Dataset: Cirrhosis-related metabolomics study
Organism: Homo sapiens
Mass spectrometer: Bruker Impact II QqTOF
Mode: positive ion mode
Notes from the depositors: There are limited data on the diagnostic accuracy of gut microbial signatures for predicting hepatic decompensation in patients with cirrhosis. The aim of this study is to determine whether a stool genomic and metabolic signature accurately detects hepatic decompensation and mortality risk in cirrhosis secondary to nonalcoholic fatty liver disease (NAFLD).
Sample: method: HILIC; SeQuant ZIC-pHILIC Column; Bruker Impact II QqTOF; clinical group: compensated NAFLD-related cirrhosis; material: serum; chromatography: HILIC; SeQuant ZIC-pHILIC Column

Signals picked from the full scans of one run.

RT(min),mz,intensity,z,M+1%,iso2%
17.86,344.991,5.8e2,-,-,-
17.95,687.009,2.1e3,-,-,-
17.95,646.010,1.9e3,-,-,-
17.95,810.014,1.8e3,-,-,-
17.95,680.507,9.7e2,-,-,-
17.95,803.516,8.3e2,-,-,-
17.95,557.005,4.3e2,-,-,-
18.00,769.017,1.3e3,-,-,-
18.00,810.992,1.2e3,-,-,-
18.00,653.996,7.1e2,-,-,-
18.00,702.985,5.3e2,-,-,-
18.05,926.997,1.6e3,-,-,-
18.05,748.967,1.3e3,-,-,-
18.05,956.983,1.3e3,-,-,-
18.05,736.979,9.6e2,-,-,-
18.05,845.979,9.3e2,-,-,-
18.05,912.981,6.7e2,-,-,-
18.05,743.986,6.5e2,-,-,-
18.10,874.975,1.9e3,-,-,-
18.10,188.959,1.7e3,-,-,-
18.10,352.966,1.6e3,-,-,-
18.10,942.968,1.1e3,-,-,-
18.10,584.962,1.1e3,-,-,-
18.10,666.964,1.0e3,-,-,-
18.15,860.961,2.4e3,1,26,-
18.15,808.945,1.9e3,-,-,-
18.15,876.943,1.5e3,-,-,-
18.15,646.936,1.5e3,-,-,-
18.15,502.957,1.4e3,-,-,-
18.15,764.942,1.3e3,-,-,-
18.15,890.952,1.3e3,-,-,-
18.15,846.947,9.5e2,-,-,-
18.15,272.964,8.5e2,-,-,-
18.15,972.962,6.2e2,-,-,-
18.15,703.960,5.3e2,-,-,-
18.20,780.920,8.7e2,-,-,-
18.20,862.925,7.7e2,-,-,-
18.25,794.930,2.1e3,-,-,-
18.25,712.931,1.9e3,-,-,-
18.25,742.921,1.6e3,-,-,-
18.25,600.934,1.4e3,-,-,-
18.25,106.955,1.4e3,-,-,-
18.25,682.939,1.2e3,-,-,-
18.25,824.922,9.5e2,-,-,-
18.25,400.927,8.7e2,-,-,-
18.25,420.953,6.7e2,-,-,-
18.30,368.941,1.8e3,-,-,-
18.30,660.914,1.7e3,-,-,-
18.30,550.918,1.3e3,-,-,-
18.30,436.927,1.2e3,-,-,-
18.30,698.914,1.0e3,-,-,-
18.30,566.890,1.0e3,-,-,-
18.30,272.921,7.2e2,-,-,-
18.30,676.894,6.8e2,-,-,-
18.35,496.908,2.5e3,-,-,-
18.35,204.933,1.9e3,-,-,-
18.35,518.931,1.8e3,-,-,-
18.35,646.896,1.7e3,-,-,-
18.35,534.906,1.7e3,-,-,-
18.35,728.902,1.5e3,-,-,-
18.35,580.871,8.8e2,-,-,-
18.35,648.898,8.5e2,-,-,-
18.35,288.933,6.9e2,-,-,-
18.35,714.888,6.8e2,-,-,-
18.35,730.864,5.9e2,-,-,-
18.35,602.899,4.8e2,-,-,-
18.40,482.892,1.7e3,-,-,-
18.40,616.908,1.4e3,-,-,-
18.40,332.900,1.2e3,-,-,-
18.40,632.885,1.2e3,-,-,-
18.40,580.910,1.1e3,-,-,-
18.40,468.916,9.6e2,-,-,-
18.40,744.875,8.7e2,-,-,-
18.40,594.885,8.1e2,-,-,-
18.40,512.879,6.5e2,-,-,-
18.40,498.906,6.3e2,-,-,-
18.43,414.905,1.5e3,-,-,-
18.43,384.914,1.5e3,-,-,-
18.43,452.902,1.0e3,-,-,-
18.43,400.889,9.8e2,-,-,-
18.43,648.855,5.8e2,-,-,-
18.43,360.965,5.7e2,-,-,-
18.47,236.922,1.2e3,-,-,-
18.47,550.883,1.1e3,-,-,-
18.47,536.867,6.0e2,-,-,-
18.48,220.907,1.3e3,-,-,-
18.48,318.884,8.8e2,-,-,-
18.48,536.904,5.6e2,-,-,-
18.48,520.890,5.3e2,-,-,-
18.49,98.979,6.1e2,-,-,-
18.49,552.875,5.6e2,-,-,-
18.49,284.170,4.9e2,-,-,-
18.49,416.905,3.9e2,-,-,-
18.50,124.927,1.2e3,-,-,-
18.50,468.877,8.4e2,-,-,-
18.51,566.859,6.6e2,-,-,-
18.51,334.901,5.1e2,-,-,-
18.52,370.898,4.7e2,-,-,-
18.53,156.047,2.4e3,-,-,-
18.53,288.896,8.0e2,-,-,-
